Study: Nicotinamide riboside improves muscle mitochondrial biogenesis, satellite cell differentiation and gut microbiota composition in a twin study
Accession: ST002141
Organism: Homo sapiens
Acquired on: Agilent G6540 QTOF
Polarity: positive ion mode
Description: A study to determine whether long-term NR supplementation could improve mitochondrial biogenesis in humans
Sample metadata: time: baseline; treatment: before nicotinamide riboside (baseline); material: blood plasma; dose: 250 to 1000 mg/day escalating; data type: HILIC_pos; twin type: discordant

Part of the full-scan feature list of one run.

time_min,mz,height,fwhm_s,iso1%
3.30,1300.378,2.2e3,7,39
3.30,156.043,1.9e3,4,-
3.30,882.572,1.1e3,7,-
3.30,798.610,1.0e3,7,-
3.30,1466.300,9.6e2,6,81
3.30,546.730,7.7e2,4,-
3.30,1425.322,5.9e2,5,-
3.30,466.292,5.7e2,6,-
3.30,1004.514,5.5e2,5,-
3.30,244.077,5.4e2,4,-
3.30,679.439,4.5e2,9,-
3.30,576.493,4.1e2,4,-
3.30,1090.973,4.0e2,5,-
3.31,712.653,2.2e3,7,15
3.31,371.255,1.6e3,9,28
3.31,1215.417,1.1e3,6,-
3.31,1089.477,9.7e2,6,82
3.31,591.386,8.9e2,9,-
3.31,1343.358,8.3e2,5,-
3.31,1005.517,8.2e2,7,-
3.31,1550.265,7.0e2,6,76
3.31,1172.442,4.7e2,4,-
3.32,1130.457,2.1e3,7,55
3.32,1510.281,7.2e2,5,69
3.32,577.368,6.7e2,7,-
3.32,1341.354,5.3e2,5,-
3.32,923.543,5.0e2,3,-
3.32,1257.896,4.8e2,4,180
3.32,53.768,3.8e2,4,-
3.33,1298.378,1.5e3,6,56
3.33,547.359,1.4e3,9,43
3.33,1552.258,1.3e3,7,61
3.33,401.266,1.2e3,7,-
3.33,1050.493,1.2e3,7,-
3.33,546.726,8.1e2,4,-
3.33,1173.435,7.5e2,5,96
3.33,1426.313,7.3e2,6,119
3.33,416.286,7.0e2,6,-
3.33,233.079,6.0e2,8,-
3.33,797.613,5.1e2,7,-
3.33,1593.247,4.7e2,4,124
3.33,837.596,4.3e2,5,-
3.33,126.920,4.3e2,6,-
3.33,518.353,4.0e2,8,-
3.33,716.646,3.8e2,5,-
3.34,1384.339,2.0e3,7,41
3.34,503.333,2.0e3,8,-
3.34,1214.417,1.7e3,7,-
3.34,628.689,1.7e3,7,-
3.34,1468.299,1.6e3,6,50
3.34,1382.339,1.4e3,6,-
3.34,429.297,1.3e3,9,-
3.34,489.317,1.2e3,8,-
3.34,473.323,1.2e3,8,-
3.34,376.807,1.0e3,7,-
3.34,533.342,9.3e2,9,-
3.34,1049.496,8.0e2,7,-
3.34,462.764,6.3e2,5,-
3.34,561.378,5.8e2,9,-
3.34,227.159,5.5e2,6,-
3.34,1132.963,4.1e2,4,-
3.34,1008.510,4.1e2,4,-
3.34,1052.491,4.1e2,6,-
3.35,459.308,1.9e3,9,38
3.35,963.537,1.2e3,6,-
3.35,1006.516,1.0e3,5,-
3.35,357.240,9.4e2,9,-
3.35,294.846,6.8e2,6,-
3.35,1342.360,6.6e2,5,-
3.35,605.404,5.9e2,9,-
3.35,1088.475,5.6e2,4,-
3.35,1091.473,5.3e2,6,-
3.35,53.619,4.6e2,4,-
3.35,1299.884,4.3e2,5,91
3.36,445.293,1.1e3,9,42
3.36,879.575,1.1e3,6,-
3.36,1257.400,1.0e3,5,-
3.36,635.411,7.8e2,8,-
3.36,1509.283,5.7e2,4,-
3.36,711.655,4.0e2,7,-
3.37,517.348,1.1e3,7,-
3.37,543.730,5.8e2,7,-
3.37,621.398,3.8e2,9,-
3.37,277.103,3.8e2,7,-
3.38,385.271,1.1e3,9,-
3.38,265.130,5.4e2,8,-
3.38,490.321,4.3e2,7,-
3.39,784.585,8.7e2,3,-
3.39,372.263,6.0e2,5,-
3.41,962.220,6.4e2,2,-
3.41,414.302,6.2e2,5,-
3.41,316.323,4.6e2,5,-
3.42,1006.079,2.1e3,4,-
3.42,817.717,1.8e3,2,-
3.42,819.712,1.6e3,2,-
3.42,1004.082,1.5e3,3,-
3.42,863.565,1.4e3,2,-
3.42,882.501,1.2e3,2,-
3.42,924.360,9.1e2,3,-
3.42,905.430,8.4e2,3,-
3.42,926.355,8.3e2,2,-
3.42,842.640,8.2e2,2,-
3.42,1002.084,7.2e2,3,-
3.42,943.288,7.1e2,5,-
3.42,899.436,6.1e2,3,-
3.42,907.419,5.0e2,3,-
3.43,334.693,2.0e3,12,-
3.43,1010.075,1.9e3,3,-
3.43,376.297,1.7e3,4,-
3.43,708.350,1.2e3,4,-
3.43,350.327,1.2e3,6,-
3.43,1012.070,1.2e3,4,-
3.43,784.279,1.0e3,3,-
3.43,985.150,9.4e2,4,-
3.43,364.341,9.1e2,6,-
3.43,947.285,9.0e2,4,-
3.43,796.785,8.5e2,3,-
3.43,636.416,8.5e2,4,-
3.43,488.550,8.4e2,15,-
3.43,922.359,7.8e2,3,-
3.43,312.160,7.0e2,4,-
3.43,782.284,7.0e2,5,-
3.43,983.152,6.4e2,4,-
3.43,959.965,6.1e2,3,-
3.43,968.213,6.0e2,4,-
3.43,425.366,6.0e2,6,-
3.43,1014.069,5.9e2,3,-
3.43,858.212,5.5e2,2,-
3.43,638.412,5.4e2,6,-
3.43,490.548,5.0e2,4,-
3.43,664.461,4.9e2,4,-
3.43,991.141,4.2e2,3,-
3.43,780.291,4.2e2,3,-
3.44,410.623,1.9e3,6,-
3.44,484.556,1.7e3,4,-
3.44,560.484,1.2e3,11,-
3.44,562.484,1.1e3,5,-
3.44,55.989,1.0e3,2,-
3.44,336.322,9.1e2,4,-
3.44,408.626,8.5e2,12,-
3.44,989.144,8.5e2,4,-
3.44,712.343,8.0e2,4,-
3.44,710.349,7.9e2,5,-
3.44,706.349,7.9e2,4,-
3.44,482.554,6.6e2,9,-
3.44,432.310,5.6e2,4,-
3.44,786.277,5.4e2,4,-
3.44,628.499,5.0e2,6,-
3.44,541.450,4.3e2,12,-
3.44,409.369,3.9e2,6,-
3.45,188.826,2.1e3,13,-
3.45,486.553,1.7e3,6,-
3.45,560.487,1.1e3,4,-
3.45,634.418,1.1e3,4,-
3.45,558.488,8.0e2,10,-
3.45,190.822,7.5e2,12,-
3.45,414.618,7.2e2,12,-
3.45,632.419,6.1e2,11,-
3.45,71.037,5.2e2,7,-
3.45,227.031,4.6e2,3,-
3.46,225.034,7.9e2,5,-
3.48,191.054,6.4e2,5,-
3.50,702.535,4.6e2,8,-
3.52,145.097,5.4e2,10,-
3.53,266.753,5.6e2,12,-
3.53,73.034,5.5e2,4,-
3.53,365.343,5.0e2,7,-
3.53,618.442,4.3e2,15,-
3.54,227.174,6.9e2,3,-
3.54,522.355,5.5e2,13,-
3.54,546.507,4.5e2,13,-
3.54,435.179,4.0e2,10,-
3.55,285.005,1.8e3,4,-
3.55,264.756,1.7e3,13,-
3.55,189.059,1.3e3,7,-
3.55,116.891,1.3e3,7,-
3.55,225.035,1.1e3,6,-
3.55,366.374,9.5e2,6,39
3.55,594.162,9.3e2,4,-
3.55,340.685,8.7e2,16,-
3.55,1008.072,8.6e2,4,-
3.55,396.646,7.7e2,12,-
3.55,408.179,7.4e2,9,-
3.55,260.071,7.1e2,10,-
3.55,269.976,6.2e2,3,-
3.55,157.133,5.7e2,37,-
3.55,162.129,5.6e2,7,-
3.55,281.247,5.3e2,7,-
3.55,260.043,5.3e2,5,-
3.55,542.511,5.3e2,8,-
3.55,203.063,4.9e2,12,-
3.55,258.101,4.8e2,6,-
3.55,768.304,4.7e2,7,-
3.55,184.047,4.4e2,3,-
3.56,312.157,1.8e3,7,-
3.56,412.619,1.4e3,12,-
3.56,527.435,1.1e3,48,-
3.56,239.147,7.9e2,7,-
3.56,992.102,7.2e2,5,-
3.56,180.102,7.2e2,8,-
